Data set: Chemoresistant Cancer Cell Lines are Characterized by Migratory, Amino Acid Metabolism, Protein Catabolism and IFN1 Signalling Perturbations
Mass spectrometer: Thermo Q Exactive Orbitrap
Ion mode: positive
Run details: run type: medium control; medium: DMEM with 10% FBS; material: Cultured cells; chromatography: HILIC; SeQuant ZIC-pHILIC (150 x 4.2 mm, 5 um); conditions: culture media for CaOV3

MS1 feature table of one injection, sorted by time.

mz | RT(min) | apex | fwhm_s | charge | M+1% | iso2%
212.1121 | 12.14 | 1.3e6 | 22 | - | - | -
855.7356 | 12.14 | 1.3e6 | 6 | - | - | -
223.0327 | 12.14 | 1.0e6 | 16 | - | - | -
235.1650 | 12.14 | 1.0e6 | 12 | - | - | -
1069.4194 | 12.14 | 9.5e5 | 5 | - | - | -
570.4223 | 12.14 | 8.9e5 | 18 | - | - | -
392.1930 | 12.14 | 6.2e5 | 5 | - | - | -
318.0613 | 12.14 | 4.6e5 | 12 | - | - | -
123.1031 | 12.15 | 5.5e5 | 5 | - | - | -
186.1240 | 12.15 | 5.3e5 | 8 | - | - | -
213.1233 | 12.15 | 4.9e5 | 5 | - | - | -
118.0685 | 12.17 | 2.1e6 | 5 | - | - | -
182.0925 | 12.17 | 1.3e6 | 13 | - | - | -
215.0942 | 12.17 | 9.5e5 | 26 | - | - | -
212.1325 | 12.17 | 9.0e5 | 7 | - | - | -
344.2544 | 12.17 | 8.9e5 | 16 | - | - | -
416.1553 | 12.17 | 7.4e5 | 9 | - | - | -
172.1333 | 12.17 | 7.3e5 | 16 | - | - | -
118.1058 | 12.17 | 6.1e5 | 16 | - | - | -
212.1293 | 12.18 | 1.5e6 | 8 | - | - | -
146.9683 | 12.18 | 1.0e6 | 7 | - | - | -
203.0530 | 12.18 | 9.9e5 | 16 | - | - | -
223.0748 | 12.18 | 9.1e5 | 12 | - | - | -
212.0553 | 12.18 | 8.4e5 | 6 | - | - | -
209.0174 | 12.18 | 7.4e5 | 13 | - | - | -
279.1012 | 12.18 | 6.5e5 | 8 | - | - | -
170.1001 | 12.18 | 6.4e5 | 11 | - | - | -
147.1128 | 12.20 | 1.5e6 | 14 | - | - | -
262.0524 | 12.20 | 5.5e5 | 6 | - | - | -
227.1873 | 12.20 | 5.1e5 | 8 | - | - | -
229.1183 | 12.21 | 7.3e5 | 29 | - | - | -
90.0914 | 12.21 | 5.2e5 | 11 | - | - | -
375.2391 | 12.21 | 5.2e5 | 12 | - | - | -
132.9647 | 12.23 | 1.8e6 | 89 | - | - | -
273.0408 | 12.23 | 7.9e5 | 6 | - | - | -
166.9802 | 12.23 | 7.8e5 | 42 | - | - | -
229.1810 | 12.23 | 7.1e5 | 8 | - | - | -
324.8656 | 12.23 | 6.5e5 | 17 | - | - | -
951.0394 | 12.24 | 1.6e6 | 8 | - | - | -
409.0580 | 12.24 | 1.3e6 | 17 | - | - | -
225.1320 | 12.24 | 5.6e5 | 5 | - | - | -
331.2539 | 12.26 | 1.0e6 | 36 | - | - | -
278.1235 | 12.26 | 7.4e5 | 15 | - | - | -
274.0922 | 12.26 | 6.5e5 | 8 | - | - | -
105.9568 | 12.26 | 4.8e5 | 9 | - | - | -
445.1647 | 12.27 | 1.9e6 | 32 | - | - | -
276.7277 | 12.27 | 1.7e6 | 17 | - | - | -
344.1336 | 12.30 | 8.2e5 | 18 | - | - | -
235.9256 | 12.32 | 9.4e5 | 15 | - | - | -
324.8257 | 12.32 | 8.5e5 | 7 | - | - | -
119.0782 | 12.32 | 8.4e5 | 8 | - | - | -
855.9392 | 12.33 | 1.5e6 | 9 | - | - | -
103.9588 | 12.33 | 7.8e5 | 7 | - | - | -
309.9495 | 12.36 | 2.7e6 | 15 | - | - | -
121.0872 | 12.36 | 9.0e5 | 14 | - | - | -
121.0812 | 12.38 | 3.1e6 | 14 | - | - | -
307.9513 | 12.38 | 2.6e6 | 15 | - | - | -
341.7637 | 12.38 | 2.6e6 | 23 | - | - | -
229.1546 | 12.38 | 2.1e6 | 19 | - | - | -
144.9938 | 12.38 | 1.8e6 | 5 | - | - | -
408.1106 | 12.38 | 1.2e6 | 11 | - | - | -
157.0973 | 12.39 | 2.6e6 | 18 | - | - | -
475.3254 | 12.39 | 2.0e6 | 24 | - | - | -
950.8200 | 12.39 | 1.6e6 | 20 | - | - | -
333.1715 | 12.39 | 1.1e6 | 21 | - | - | -
498.2819 | 12.39 | 9.5e5 | 7 | - | - | -
116.0489 | 12.41 | 2.7e6 | 8 | - | - | -
368.1790 | 12.41 | 1.2e6 | 5 | - | - | -
488.2958 | 12.41 | 1.1e6 | 13 | - | - | -
545.1557 | 12.41 | 9.4e5 | 8 | - | - | -
237.1477 | 12.42 | 3.4e6 | 11 | - | - | -
205.0033 | 12.42 | 2.2e6 | 11 | - | - | -
160.0344 | 12.42 | 1.4e6 | 16 | - | - | -
568.4064 | 12.42 | 1.3e6 | 11 | - | - | -
246.0295 | 12.42 | 1.1e6 | 17 | - | - | -
207.0014 | 12.42 | 1.0e6 | 11 | - | - | -
253.1156 | 12.44 | 2.4e6 | 13 | - | - | -
116.7045 | 12.44 | 1.9e6 | 13 | - | - | -
701.4920 | 12.44 | 1.5e6 | 15 | - | - | -
343.2416 | 12.44 | 1.5e6 | 15 | - | - | -
143.0816 | 12.44 | 1.2e6 | 13 | - | - | -
340.7822 | 12.44 | 1.1e6 | 10 | - | - | -
233.1362 | 12.44 | 7.7e5 | 6 | - | - | -
115.4425 | 12.45 | 2.2e6 | 7 | - | - | -
340.2812 | 12.45 | 1.0e6 | 13 | - | - | -
329.1541 | 12.48 | 1.3e6 | 19 | - | - | -
182.0924 | 12.50 | 1.1e6 | 14 | - | - | -
167.1039 | 12.51 | 7.6e5 | 7 | - | - | -
1069.7952 | 12.53 | 1.1e6 | 8 | - | - | -
243.1329 | 12.55 | 8.0e5 | 16 | - | - | -
340.7386 | 12.55 | 6.5e5 | 5 | - | - | -
100.1116 | 12.55 | 4.8e5 | 8 | - | - | -
195.1224 | 12.56 | 1.0e6 | 43 | - | - | -
247.1288 | 12.56 | 8.5e5 | 10 | - | - | -
356.2795 | 12.56 | 7.8e5 | 11 | - | - | -
324.8656 | 12.56 | 7.1e5 | 16 | - | - | -
133.0607 | 12.59 | 2.8e6 | 12 | - | - | -
144.9727 | 12.59 | 2.5e6 | 62 | - | - | -
115.0503 | 12.59 | 1.4e6 | 6 | - | - | -
146.9916 | 12.59 | 1.1e6 | 10 | - | - | -
